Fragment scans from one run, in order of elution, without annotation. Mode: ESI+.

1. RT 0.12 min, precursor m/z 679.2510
337.1053 52
338.1101 9
365.1357 100
366.1385 21
367.1419 4

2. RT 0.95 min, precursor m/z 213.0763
77.0392 9
95.0503 12
105.0356 100
106.0395 7
107.0510 7
110.0379 5
123.0463 6
143.0373 5
149.0605 50
150.0639 6
151.0425 25
165.0531 5
167.0769 5

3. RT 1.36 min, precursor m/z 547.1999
233.0799 13
234.0807 2
337.1074 100
338.1109 18
339.1101 3

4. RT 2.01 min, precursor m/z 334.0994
105.0353 29
106.0394 2
137.0625 3
149.0617 100
150.0650 11
167.0728 4
197.0127 2
215.0260 3

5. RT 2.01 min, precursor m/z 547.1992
233.0813 11
337.1085 100
338.1137 25
339.1129 3

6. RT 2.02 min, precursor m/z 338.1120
105.0359 49
197.0145 40
215.0261 94
285.0658 24
338.1109 100

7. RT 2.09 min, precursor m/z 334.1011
105.0352 25
149.0617 100
150.0658 10
215.0252 4

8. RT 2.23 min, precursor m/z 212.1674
77.0407 19
95.0515 15
98.0624 17
105.0357 100
106.0382 8
110.9784 7
116.0761 5
149.0617 60
150.0653 9
151.0380 5
153.0560 5
165.1395 8
193.1360 17

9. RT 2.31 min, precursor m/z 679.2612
185.0841 2
243.1026 2
337.1091 47
338.1110 12
365.1413 100
366.1454 20
367.1486 3

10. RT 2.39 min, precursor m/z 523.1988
209.0824 18
215.0278 4
233.0818 3
267.1266 5
281.1408 4
285.0700 3
337.1088 100
338.1134 28
371.0850 4

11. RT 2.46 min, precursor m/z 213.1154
77.0400 5
79.0543 4
91.0520 6
95.0519 20
103.0560 10
105.0362 100
105.0693 4
106.0413 15
107.0510 34
107.0884 4
109.0636 4
115.0552 7
120.0561 5
122.0369 5
123.0426 11
134.0399 5
135.0843 13
149.0622 44
150.0684 4
152.0468 7
154.0618 7
167.0729 81
180.0835 6

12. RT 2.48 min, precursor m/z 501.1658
87.0469 1
97.0308 1
98.9793 1
105.0364 1
149.0609 1
153.0574 4
154.0612 1
170.0617 2
185.0840 11
186.0873 2
187.0889 1
189.0123 1
201.0188 1
202.0533 1
203.0248 1
206.0603 1
219.0210 2
237.0303 2
251.1280 1
259.0699 2
268.0736 2
285.0746 1
313.0672 1
314.0753 1
317.0903 2
325.0569 1
351.0656 1
369.1228 1
385.0792 1
403.1011 3
404.1060 1
411.1330 1
445.1046 1
471.1193 2
498.1543 1
501.1655 100

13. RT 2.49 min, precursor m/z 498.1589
85.0307 3
87.0458 2
97.0305 3
115.0420 5
125.0626 3
133.0518 3
153.0572 20
154.0645 9
167.0743 2
170.0603 6
185.0840 100
186.0869 11
194.0602 3
195.0694 2
197.0835 7
209.0838 10
219.0230 2
223.0596 2
227.0947 9
237.0310 3
251.0946 3
251.1318 7
259.0695 3
263.0958 3
268.0742 3
281.1079 2
317.0873 4
337.1085 2
403.0986 4
445.1081 2

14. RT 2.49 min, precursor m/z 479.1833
85.0308 6
87.0457 6
97.0308 6
115.0394 12
133.0529 6
145.0519 5
153.0576 23
154.0617 6
167.0723 48
170.0607 14
178.0663 18
181.0882 10
182.0608 13
185.0835 97
186.0880 6
194.0602 66
195.0676 24
196.0732 5
197.0838 73
198.0873 10
209.0842 100
210.0874 15
219.1054 9
221.0816 13
223.1007 8
227.0950 63
228.0970 8
235.1033 13
236.0713 8
251.0960 28
251.1295 52
252.1338 10
263.0960 32
264.1028 8
281.1056 29
299.1167 5

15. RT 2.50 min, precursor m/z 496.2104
85.0313 2
87.0462 3
97.0298 4
115.0411 4
133.0510 6
153.0566 21
154.0632 8
158.9993 3
167.0721 5
170.0599 8
177.0120 2
185.0836 100
186.0873 8
194.0610 6
195.0672 3
197.0839 7
209.0839 7
219.0210 3
223.0600 3
227.0956 8
232.0623 2
243.0214 2
251.0930 2
251.1309 7
259.0685 5
263.0966 4
268.0730 3
281.1053 3
313.0650 4
351.0610 2
351.1122 3
403.0973 6
445.1092 2

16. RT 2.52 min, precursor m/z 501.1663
87.0463 1
115.0405 1
127.0392 1
153.0563 3
154.0661 2
159.0001 1
161.0161 1
170.0607 1
171.0662 1
177.0136 1
182.9974 1
185.0843 15
186.0883 2
201.0073 1
206.0618 1
209.0808 1
211.0572 1
219.0217 1
223.0591 2
232.0616 1
237.0334 1
259.0704 3
268.0730 3
277.0847 1
301.0639 1
313.0602 1
317.0880 4
319.0800 1
333.0536 1
351.1032 1
403.0969 2
411.1340 1
445.1187 1
471.1175 2
486.1411 1
501.1652 100

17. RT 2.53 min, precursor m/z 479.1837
87.0468 9
97.0315 9
115.0399 15
133.0530 11
145.0523 7
153.0561 21
154.0658 11
166.0647 9
167.0733 46
168.0764 6
170.0572 11
178.0663 22
181.0881 11
182.0597 16
184.0756 7
185.0836 88
186.0877 9
192.0769 6
194.0602 61
195.0657 26
196.0759 5
197.0832 84
198.0863 8
209.0845 100
210.0882 20
219.1030 7
221.0843 17
223.0993 8
227.0950 58
235.0989 13
251.0948 23
251.1281 23
263.0945 29
281.1052 24
282.1097 5
299.1139 6

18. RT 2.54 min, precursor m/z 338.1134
105.0370 38
185.0835 16
215.0234 14
338.1140 100

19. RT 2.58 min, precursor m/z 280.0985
92.0516 32
93.0560 4
95.0628 4
108.0466 56
109.0498 4
110.0620 6
120.0580 2
122.0737 8
123.0808 4
124.0890 100
125.0739 4
125.0915 9
156.0141 50
157.0168 4
186.0364 15
204.0469 65
205.0499 6
206.0444 2
213.1170 18
214.1197 3
280.0979 2

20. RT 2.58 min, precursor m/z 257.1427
91.0556 2
94.0458 2
103.0557 4
105.0469 3
105.0722 29
106.0751 2
107.0508 4
109.0679 3
122.0383 5
124.0545 2
133.0672 35
134.0696 2
135.0814 2
137.0619 100
138.0650 7
139.0715 2
163.0784 4
165.0941 10
175.0798 4
255.0374 2

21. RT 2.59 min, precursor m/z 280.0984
65.0406 2
92.0517 38
93.0572 4
95.0625 4
107.0620 2
108.0465 59
109.0493 5
110.0619 5
120.0585 3
122.0740 8
123.0810 3
124.0892 100
125.0750 4
125.0921 8
156.0142 48
157.0173 4
186.0364 14
204.0471 57
205.0490 6
206.0446 2
213.1172 20
214.1201 3
280.0993 2

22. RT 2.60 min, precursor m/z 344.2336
87.0470 5
89.0623 41
105.0358 100
106.0387 8
133.0882 41
151.0735 3
161.0702 2
163.0786 82
164.0812 12
177.1147 11
243.0566 3
283.1822 3
327.2071 7

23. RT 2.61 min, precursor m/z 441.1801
105.0367 7
137.0625 4
139.0462 3
140.0457 3
149.0618 4
157.0507 3
204.0786 7
225.0451 3
233.0850 7
238.0792 3
243.0609 9
249.1209 3
251.1298 7
252.1322 4
253.1058 3
259.0883 3
261.0702 7
270.0836 2
279.0960 3
285.0710 4
371.0737 4
399.0822 3
441.1808 100

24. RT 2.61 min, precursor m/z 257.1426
91.0548 5
95.0529 5
103.0575 8
105.0723 14
109.0674 8
119.0875 5
133.0674 26
137.0626 100
163.0805 8
165.0942 9

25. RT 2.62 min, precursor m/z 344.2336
89.0627 45
90.0647 3
95.0507 4
105.0358 99
106.0394 12
123.0810 2
133.0891 30
163.0791 100
164.0815 15
177.1172 7
181.0570 3
185.0840 2
215.0239 3
217.0800 3
243.0593 3
283.1867 2
289.0680 3
327.2092 4

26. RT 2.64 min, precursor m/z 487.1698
209.0818 46
210.0860 5
226.0296 4
261.0707 3
299.1495 2
301.0779 100
302.0814 16
303.0750 6

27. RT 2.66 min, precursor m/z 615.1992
261.0679 3
301.0781 12
337.1101 100
338.1140 22
339.1161 4
339.1475 2

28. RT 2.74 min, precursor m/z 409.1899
109.0309 6
123.0814 4
124.0414 10
141.0559 4
149.0635 7
151.0783 4
268.0867 5
391.1989 15
407.1981 6
409.1906 100

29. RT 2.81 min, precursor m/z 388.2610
70.0675 7
87.0469 5
89.0619 97
90.0647 4
95.0891 3
105.0367 4
107.0706 4
133.0891 100
134.0922 9
177.1162 28
181.0542 3
195.1245 4
204.0478 4
215.0623 4
221.1404 4
233.0784 3
237.0269 4
239.1535 6
279.0990 3
283.1774 3
327.2092 8
371.2316 19

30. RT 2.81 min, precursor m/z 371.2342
87.0458 6
89.0622 100
90.0658 6
105.0365 7
133.0888 62
134.0913 8
149.0621 13
177.1147 18
181.0544 7
197.0188 8
205.0960 6
215.0246 10
215.0590 6
233.0801 6
369.1991 11

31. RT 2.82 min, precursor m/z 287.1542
79.0593 3
99.0459 3
103.0546 5
105.0358 3
105.0721 8
107.0503 25
108.0541 3
117.0754 4
123.0450 4
124.0542 5
133.0630 4
135.0829 17
136.0850 3
137.0605 3
150.0668 3
152.0524 4
154.0647 5
163.0783 22
165.0562 3
167.0735 100
168.0770 8
180.0800 7
193.0907 7
195.1076 14
197.0170 4
213.1126 4
285.1658 3

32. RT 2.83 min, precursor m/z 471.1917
113.0238 3
149.0619 5
155.0715 4
163.0788 4
167.0718 4
181.0519 8
183.0666 5
185.0463 9
197.0112 2
201.0364 3
203.0541 3
208.0736 3
215.0264 3
219.0671 4
233.0811 5
234.0898 35
235.0977 7
244.0888 4
259.0815 10
261.1127 5
265.1468 3
277.1136 4
281.1386 3
283.1564 12
440.1838 3
441.1802 7
471.1914 100

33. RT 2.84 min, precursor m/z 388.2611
85.0317 5
89.0625 100
105.0365 9
105.0731 4
107.0737 4
107.0899 12
109.0639 5
119.0866 5
121.0669 4
123.0823 11
133.0884 92
135.0806 6
137.0989 43
138.1016 4
147.1194 5
161.1341 6
171.1185 5
177.1164 18
178.1210 5
187.0775 7
215.0293 7
285.0703 6
371.2303 9

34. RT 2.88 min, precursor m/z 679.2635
337.1111 51
338.1118 8
365.1424 100
366.1457 19
367.1501 3
367.1761 3

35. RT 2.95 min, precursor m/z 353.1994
105.0352 7
123.0479 5
147.0883 5
155.1125 7
167.0715 4
215.0246 5
231.0571 6
233.0829 5
335.1536 4
351.1517 8
351.1869 17
353.1998 100

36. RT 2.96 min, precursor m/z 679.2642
181.0535 10
305.0976 3
337.1109 58
338.1141 13
339.1865 3
351.1479 2
353.1984 4
365.1427 100
366.1454 28
367.1525 5
503.2262 4
521.1388 4

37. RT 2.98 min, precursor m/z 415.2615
89.0619 100
107.0733 4
133.0886 66
134.0941 7
137.0656 5
167.0732 4
177.1157 23
202.1128 8
207.1457 4
213.0496 4
216.1234 5
231.0579 11
239.0691 5
239.1311 15
240.1296 6
241.1056 11
249.0681 21
257.0713 6
305.1033 8
355.1327 5
413.1859 8
413.2199 17

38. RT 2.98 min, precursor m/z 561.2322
213.0475 11
231.0585 37
232.0610 3
249.0694 71
250.0723 6
337.1113 2
387.1400 100
388.1430 16
389.1456 4
405.1502 5

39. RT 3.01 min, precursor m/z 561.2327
149.0632 3
167.0748 10
181.0530 3
213.0474 18
217.0912 5
231.0590 53
231.1046 3
232.0649 6
247.0957 4
249.0694 100
249.1140 3
250.0729 11
250.1180 3
251.0912 4
251.1297 5
267.0793 5
271.1223 4
277.0760 3
277.1110 7
305.0956 6
309.1461 3
309.1743 4
311.1572 3
337.1109 74
338.1181 11
339.1208 3
383.1574 4
385.1604 3
387.1397 98
388.1458 17
389.1120 3
389.1429 4
405.1552 6
527.1694 11
531.1926 3
543.1957 4

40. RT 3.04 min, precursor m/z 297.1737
98.9799 5
105.0390 6
109.0698 5
121.0662 5
132.0551 5
133.1073 5
135.0810 6
137.0624 5
149.0559 5
149.1005 6
155.1111 5
159.0828 4
177.0096 6
179.0078 7
181.0532 9
191.0852 5
197.0142 7
199.0683 7
200.0902 5
215.0347 15
217.0799 9
233.0755 6
235.0892 9
249.0719 6
295.1608 11
297.1735 100

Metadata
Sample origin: Homo sapiens
Acquired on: maXis
Preparation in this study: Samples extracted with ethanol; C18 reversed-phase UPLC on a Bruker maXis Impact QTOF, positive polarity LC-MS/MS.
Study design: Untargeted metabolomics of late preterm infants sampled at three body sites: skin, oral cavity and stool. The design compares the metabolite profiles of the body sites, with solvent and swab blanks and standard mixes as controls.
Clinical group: healthy late preterm infant
Method: C18 RP-UPLC maXis Impact positive mode
Material: oral cavity swab
